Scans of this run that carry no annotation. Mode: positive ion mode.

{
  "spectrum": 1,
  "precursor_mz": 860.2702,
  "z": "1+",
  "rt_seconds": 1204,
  "mass": [110.954,157.173,167.055,184.073,223.064,299.062,355.072,429.091,530.819,636.466,723.731],
  "intensity": [4,5,7,100,9,24,25,9,5,6,7]
}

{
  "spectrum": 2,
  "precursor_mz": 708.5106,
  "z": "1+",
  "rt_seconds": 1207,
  "mass": [184.074,551.328,607.392,663.454],
  "intensity": [8,23,79,100]
}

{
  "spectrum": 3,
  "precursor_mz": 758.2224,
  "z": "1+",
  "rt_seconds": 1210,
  "mass": [71.057,167.056,184.073,225.044,239.095,281.051,299.062,355.071,359.029,367.320,369.336,415.037,429.089,503.106],
  "intensity": [18,15,18,11,20,13,100,28,30,31,10,28,33,33]
}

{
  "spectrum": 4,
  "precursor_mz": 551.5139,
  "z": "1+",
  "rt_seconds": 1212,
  "mass": [107.050,108.054,149.061,150.064,169.077,239.096,264.269,390.375,408.382,421.364,422.363,439.205,488.351,495.266],
  "intensity": [7,5,18,15,5,5,26,8,31,6,14,8,44,100]
}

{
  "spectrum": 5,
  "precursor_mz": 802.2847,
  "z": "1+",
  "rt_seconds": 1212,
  "mass": [167.055,184.074,221.084,225.043,239.095,299.062,355.070,359.028,418.995,429.089,475.004,489.055,563.076,695.209],
  "intensity": [12,100,15,10,40,11,16,9,7,9,14,10,8,11]
}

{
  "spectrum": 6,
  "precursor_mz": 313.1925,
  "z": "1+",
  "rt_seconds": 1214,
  "mass": [59.553,71.709,75.318,86.671,96.719,99.622,159.021,160.133,215.083],
  "intensity": [5,6,5,5,21,5,11,5,100]
}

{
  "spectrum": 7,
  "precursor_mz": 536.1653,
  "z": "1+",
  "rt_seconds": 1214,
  "mass": [149.045,167.055,223.064,239.095,281.052,299.062,359.029,415.038,503.108,519.138],
  "intensity": [6,11,6,7,13,100,10,28,24,2]
}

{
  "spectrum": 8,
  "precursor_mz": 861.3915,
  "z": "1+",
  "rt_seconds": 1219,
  "mass": [184.073,185.079,231.161,300.062,330.111,399.792,537.464,567.589,634.877,716.780,723.669,745.474,767.458,825.425],
  "intensity": [68,6,5,6,6,5,6,5,6,6,7,27,100,44]
}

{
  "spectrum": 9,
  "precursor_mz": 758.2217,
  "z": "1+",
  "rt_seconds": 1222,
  "mass": [58.066,167.056,184.075,221.085,225.044,239.095,281.052,299.062,341.021,355.070,359.028,415.039,429.089,503.109],
  "intensity": [6,5,14,5,11,19,16,100,5,38,35,32,39,33]
}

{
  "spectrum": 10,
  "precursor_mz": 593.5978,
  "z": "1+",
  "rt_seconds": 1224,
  "mass": [50.005,92.058,98.963,161.898,190.031,194.865,201.786,309.326,310.310,327.337,593.604],
  "intensity": [3,4,4,4,5,4,4,77,43,100,64]
}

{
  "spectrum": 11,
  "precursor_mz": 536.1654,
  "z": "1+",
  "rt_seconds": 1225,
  "mass": [149.046,167.055,223.065,239.096,281.051,297.083,299.062,359.030,415.037,503.107,519.136],
  "intensity": [8,15,7,8,17,3,100,13,33,27,3]
}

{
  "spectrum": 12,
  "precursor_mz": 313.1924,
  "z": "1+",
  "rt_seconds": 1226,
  "mass": [136.108,154.061,159.021,215.083,237.035],
  "intensity": [5,6,8,100,5]
}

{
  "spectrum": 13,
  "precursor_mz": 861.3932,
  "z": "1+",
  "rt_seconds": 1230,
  "mass": [104.066,184.073,299.063,300.063,307.746,307.957,446.821,654.907,668.886,723.763,745.472,767.457,825.424],
  "intensity": [5,87,8,6,6,6,6,9,7,9,50,100,39]
}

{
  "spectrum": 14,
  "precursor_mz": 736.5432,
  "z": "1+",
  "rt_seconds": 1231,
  "mass": [52.994,72.000,74.097,83.037,91.043,128.167,143.896,184.073,222.015,360.369,456.685,480.669,675.019,705.497],
  "intensity": [5,4,100,5,4,5,5,46,6,6,6,6,6,12]
}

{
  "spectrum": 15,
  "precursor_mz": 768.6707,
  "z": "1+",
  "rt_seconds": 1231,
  "mass": [104.108,184.074,394.966,467.374,495.404,579.535,626.515],
  "intensity": [9,36,6,100,77,53,9]
}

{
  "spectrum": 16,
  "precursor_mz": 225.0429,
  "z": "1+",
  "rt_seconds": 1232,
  "mass": [58.398,71.227,71.231,75.115,96.712,103.347,104.227,106.485,107.620,225.043],
  "intensity": [3,12,20,3,7,3,3,4,3,100]
}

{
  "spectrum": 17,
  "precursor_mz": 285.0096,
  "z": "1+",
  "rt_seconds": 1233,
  "mass": [54.904,71.071,96.065,129.880,155.147,164.889,268.978,285.009],
  "intensity": [3,51,3,3,4,4,100,79]
}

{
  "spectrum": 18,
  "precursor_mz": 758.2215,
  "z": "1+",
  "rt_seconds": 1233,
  "mass": [58.066,72.876,167.056,184.075,225.044,239.094,281.052,295.103,299.062,355.071,359.028,415.037,429.088,503.109],
  "intensity": [6,11,17,6,5,19,12,5,100,25,27,24,39,33]
}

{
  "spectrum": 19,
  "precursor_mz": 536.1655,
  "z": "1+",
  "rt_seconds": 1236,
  "mass": [149.045,167.056,221.085,223.064,239.095,281.051,299.062,359.027,415.038,503.107,519.139],
  "intensity": [8,17,2,5,8,11,100,14,33,24,3]
}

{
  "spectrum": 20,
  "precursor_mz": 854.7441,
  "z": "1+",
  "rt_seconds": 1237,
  "mass": [71.086,172.899,184.073,184.145,221.277,255.086,307.187,325.201,335.184,351.183,353.196,601.049,723.638],
  "intensity": [12,3,47,4,3,4,11,3,6,4,100,5,5]
}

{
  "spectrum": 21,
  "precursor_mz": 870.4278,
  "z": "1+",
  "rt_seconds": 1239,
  "mass": [64.050,71.086,84.059,170.221,184.074,537.744,645.515,814.364,870.429],
  "intensity": [1,7,1,2,17,2,2,6,100]
}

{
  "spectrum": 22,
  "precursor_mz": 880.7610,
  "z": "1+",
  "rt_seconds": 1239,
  "mass": [63.958,68.994,71.086,108.948,116.967,184.074,295.227,351.180,451.182,481.318,551.508,607.491,641.448,723.722],
  "intensity": [5,5,7,5,6,59,61,100,6,8,22,52,7,8]
}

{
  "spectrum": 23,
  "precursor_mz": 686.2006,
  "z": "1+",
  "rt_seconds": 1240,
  "mass": [72.040,72.043,184.073,239.095,299.062,355.070,356.070,357.067,359.030,360.029,361.027,429.089,430.089,431.088],
  "intensity": [11,26,26,11,14,49,14,61,36,14,37,52,37,100]
}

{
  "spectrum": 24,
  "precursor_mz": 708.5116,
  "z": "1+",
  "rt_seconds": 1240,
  "mass": [184.074,495.264,551.330,607.391,663.454,708.503],
  "intensity": [6,3,18,70,100,3]
}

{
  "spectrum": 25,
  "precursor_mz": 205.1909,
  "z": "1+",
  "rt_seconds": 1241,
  "mass": [50.966,57.071,79.004,80.080,87.045,105.124,149.024,205.192],
  "intensity": [7,6,6,6,100,6,58,29]
}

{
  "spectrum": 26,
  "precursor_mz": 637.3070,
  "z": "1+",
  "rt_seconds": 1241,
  "mass": [184.075,525.180,532.451,581.243,637.306],
  "intensity": [2,14,2,100,63]
}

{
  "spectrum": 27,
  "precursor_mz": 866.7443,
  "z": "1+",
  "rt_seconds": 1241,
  "mass": [71.086,184.073,194.946,267.086,319.190,337.201,347.184,362.006,364.184,365.196,383.206,397.013,543.158],
  "intensity": [13,23,4,4,16,7,7,3,4,100,4,3,3]
}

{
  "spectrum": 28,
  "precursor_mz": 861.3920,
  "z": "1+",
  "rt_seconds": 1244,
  "mass": [65.995,184.073,299.062,745.474,767.458,825.417,840.704],
  "intensity": [4,55,4,36,100,31,5]
}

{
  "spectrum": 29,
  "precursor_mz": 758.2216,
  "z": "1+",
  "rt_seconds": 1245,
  "mass": [58.066,149.046,167.056,184.074,221.084,225.043,239.094,281.052,299.062,355.070,359.029,415.038,429.089,503.109],
  "intensity": [9,12,11,20,10,4,18,16,100,26,32,27,34,30]
}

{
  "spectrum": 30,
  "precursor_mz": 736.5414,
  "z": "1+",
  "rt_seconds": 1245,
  "mass": [71.039,71.043,73.923,74.097,144.118,177.781,184.074,185.077,505.213,719.509,723.611,736.551],
  "intensity": [20,46,4,100,5,5,43,8,5,9,10,7]
}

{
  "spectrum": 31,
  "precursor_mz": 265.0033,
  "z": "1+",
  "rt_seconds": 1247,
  "mass": [70.979,154.002,183.876,230.896,241.988,256.003,265.003],
  "intensity": [67,5,6,6,8,70,100]
}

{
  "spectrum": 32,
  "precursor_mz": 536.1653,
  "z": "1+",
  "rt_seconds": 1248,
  "mass": [149.045,167.055,223.064,239.095,281.050,299.062,344.975,359.029,415.037,503.106,519.138],
  "intensity": [8,13,5,6,14,100,2,11,30,21,2]
}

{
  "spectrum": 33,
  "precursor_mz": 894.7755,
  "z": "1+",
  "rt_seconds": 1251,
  "mass": [71.086,168.988,184.073,267.086,280.776,319.189,337.201,347.186,355.070,365.196,449.685,474.031,591.192,689.066],
  "intensity": [16,4,38,4,4,6,6,8,5,100,4,4,5,4]
}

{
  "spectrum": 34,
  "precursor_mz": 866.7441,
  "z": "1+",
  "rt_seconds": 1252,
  "mass": [71.086,184.073,205.085,223.097,267.088,319.190,329.174,337.201,347.185,365.196,425.253,723.710],
  "intensity": [3,14,2,3,7,16,2,11,16,100,3,3]
}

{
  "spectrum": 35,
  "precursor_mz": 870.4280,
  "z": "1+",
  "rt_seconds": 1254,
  "mass": [130.855,184.074,188.217,213.920,531.549,620.686,723.809,829.346,870.427],
  "intensity": [5,52,5,5,6,6,6,7,100]
}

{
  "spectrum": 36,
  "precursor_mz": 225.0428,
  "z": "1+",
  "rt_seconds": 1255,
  "mass": [72.890,72.964,188.936,225.043],
  "intensity": [13,4,6,100]
}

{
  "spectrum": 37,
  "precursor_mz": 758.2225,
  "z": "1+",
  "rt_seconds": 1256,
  "mass": [58.066,167.056,184.074,221.086,239.095,281.052,295.104,299.062,355.070,359.029,415.037,429.090,503.108,723.689],
  "intensity": [8,13,21,8,25,13,7,100,34,34,23,49,40,8]
}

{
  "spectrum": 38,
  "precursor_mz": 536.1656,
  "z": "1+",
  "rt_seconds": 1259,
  "mass": [149.045,167.055,223.064,239.096,281.051,299.062,359.029,415.037,503.108,519.137],
  "intensity": [7,11,6,6,13,100,9,33,21,3]
}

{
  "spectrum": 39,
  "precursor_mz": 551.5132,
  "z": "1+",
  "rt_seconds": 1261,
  "mass": [71.090,71.095,149.060,150.064,239.096,264.269,390.377,408.383,421.361,422.365,439.201,488.348,495.267,551.507],
  "intensity": [24,17,8,12,14,15,5,7,4,5,8,31,100,18]
}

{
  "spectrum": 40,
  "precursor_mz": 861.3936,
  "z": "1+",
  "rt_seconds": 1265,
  "mass": [162.924,184.074,249.949,261.771,273.916,324.671,377.406,380.203,420.248,745.475,767.462,825.418],
  "intensity": [5,72,8,6,6,6,6,6,7,39,100,39]
}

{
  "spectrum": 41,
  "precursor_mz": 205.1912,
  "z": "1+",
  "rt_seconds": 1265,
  "mass": [57.071,58.965,87.045,101.061,149.024,205.192],
  "intensity": [8,4,100,4,41,23]
}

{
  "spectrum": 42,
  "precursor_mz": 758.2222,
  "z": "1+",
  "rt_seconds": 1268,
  "mass": [71.022,71.026,167.056,184.073,221.085,225.043,239.095,281.050,299.062,355.071,359.028,415.036,429.088,503.110],
  "intensity": [8,41,13,61,8,7,29,25,100,27,36,32,50,25]
}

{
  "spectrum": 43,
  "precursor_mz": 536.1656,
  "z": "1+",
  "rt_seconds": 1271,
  "mass": [149.045,167.056,221.084,223.064,239.096,281.051,297.083,299.062,359.028,415.037,503.109,519.137],
  "intensity": [6,15,2,2,6,17,2,100,14,31,19,2]
}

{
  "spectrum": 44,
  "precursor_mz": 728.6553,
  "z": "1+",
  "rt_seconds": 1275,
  "mass": [70.966,118.858,184.074,297.268,449.883,723.630],
  "intensity": [100,6,34,7,8,11]
}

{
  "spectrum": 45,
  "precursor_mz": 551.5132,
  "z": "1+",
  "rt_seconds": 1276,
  "mass": [149.060,150.064,168.074,235.022,264.270,370.123,390.375,394.194,408.381,439.206,450.148,488.351,495.266,551.505],
  "intensity": [5,6,5,5,15,5,6,5,7,14,4,36,100,16]
}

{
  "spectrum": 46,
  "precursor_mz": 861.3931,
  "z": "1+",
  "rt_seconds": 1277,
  "mass": [62.970,184.073,246.780,282.066,396.326,516.786,589.969,721.216,723.592,745.473,767.456,825.423],
  "intensity": [4,34,5,5,5,5,6,6,7,44,100,34]
}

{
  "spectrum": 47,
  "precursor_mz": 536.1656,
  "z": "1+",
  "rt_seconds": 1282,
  "mass": [149.046,167.055,223.065,239.096,281.051,297.083,299.062,359.028,415.037,503.108,519.141],
  "intensity": [6,13,5,6,16,2,100,12,32,25,2]
}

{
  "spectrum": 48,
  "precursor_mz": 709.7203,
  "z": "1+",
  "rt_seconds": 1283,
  "mass": [264.269,265.273,282.280,552.333,607.389,608.396,628.642,646.651,647.649,664.457,691.657],
  "intensity": [97,17,11,21,7,76,17,87,13,100,5]
}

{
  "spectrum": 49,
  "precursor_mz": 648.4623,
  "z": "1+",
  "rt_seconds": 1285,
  "mass": [71.086,252.269,253.271,254.276,264.269,265.272,266.276,282.279,283.283,284.286,383.409,618.646,630.646,648.463],
  "intensity": [4,3,3,1,33,45,16,4,7,2,2,3,8,100]
}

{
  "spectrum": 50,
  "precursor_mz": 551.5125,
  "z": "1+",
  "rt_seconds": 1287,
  "mass": [138.896,149.060,150.064,217.128,240.096,264.268,370.127,390.377,408.384,422.363,439.203,488.352,495.267],
  "intensity": [4,5,16,4,5,15,5,5,9,5,18,29,100]
}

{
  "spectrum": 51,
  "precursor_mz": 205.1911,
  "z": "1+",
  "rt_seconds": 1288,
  "mass": [57.071,87.045,149.024,205.193],
  "intensity": [5,100,26,23]
}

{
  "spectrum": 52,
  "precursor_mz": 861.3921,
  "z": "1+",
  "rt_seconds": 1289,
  "mass": [71.087,184.074,214.011,241.093,723.727,745.476,767.459,825.415],
  "intensity": [8,37,5,5,9,47,100,48]
}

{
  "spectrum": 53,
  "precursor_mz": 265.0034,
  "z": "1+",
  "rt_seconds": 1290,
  "mass": [90.124,102.941,108.938,164.937,223.976,241.987,256.004,265.004],
  "intensity": [4,4,5,4,6,9,64,100]
}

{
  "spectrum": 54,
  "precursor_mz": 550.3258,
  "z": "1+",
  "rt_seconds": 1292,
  "mass": [70.971,107.050,108.053,149.060,150.063,151.066,167.071,168.074,221.085,239.096,295.103,420.354,421.360,550.325],
  "intensity": [22,23,12,41,23,7,21,12,4,10,6,14,24,100]
}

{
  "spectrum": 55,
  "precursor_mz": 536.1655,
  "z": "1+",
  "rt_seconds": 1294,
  "mass": [149.046,167.056,221.084,223.064,239.096,281.052,299.062,359.030,415.036,503.107,519.141],
  "intensity": [7,13,2,3,6,13,100,7,35,22,2]
}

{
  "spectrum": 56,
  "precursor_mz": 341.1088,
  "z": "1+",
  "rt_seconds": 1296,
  "mass": [73.048,91.058,252.251],
  "intensity": [43,100,80]
}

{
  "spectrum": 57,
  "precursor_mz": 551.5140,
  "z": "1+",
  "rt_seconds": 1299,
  "mass": [87.986,149.060,150.064,167.070,239.095,264.270,390.372,408.384,422.363,439.206,488.353,495.267,515.099],
  "intensity": [3,5,14,4,5,17,7,9,7,17,10,100,6]
}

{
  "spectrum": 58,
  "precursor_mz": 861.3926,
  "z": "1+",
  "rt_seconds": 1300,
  "mass": [184.074,225.886,260.794,308.376,359.729,538.032,745.476,767.459,779.705,825.423],
  "intensity": [29,5,5,5,5,5,40,100,6,36]
}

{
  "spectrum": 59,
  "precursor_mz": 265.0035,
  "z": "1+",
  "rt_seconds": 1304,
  "mass": [72.955,101.919,104.054,129.912,178.940,194.851,241.989,256.003,265.004],
  "intensity": [15,4,4,4,4,5,11,77,100]
}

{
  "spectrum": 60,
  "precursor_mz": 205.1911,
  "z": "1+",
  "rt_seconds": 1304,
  "mass": [57.071,63.093,87.045,94.045,149.024,198.035,205.192],
  "intensity": [8,6,100,5,59,6,23]
}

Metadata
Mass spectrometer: Q Exactive
Study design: LC-MS/MS data from mouse whole brain lipid extracts and lipid standard mixes were acquired to support FDR-controlled metabolite annotation for imaging mass spectrometry. The runs differ mainly in collision energy and sample type (brain extract vs standard mix).
Sample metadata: run type: standard; material: lipid standard mix
Title: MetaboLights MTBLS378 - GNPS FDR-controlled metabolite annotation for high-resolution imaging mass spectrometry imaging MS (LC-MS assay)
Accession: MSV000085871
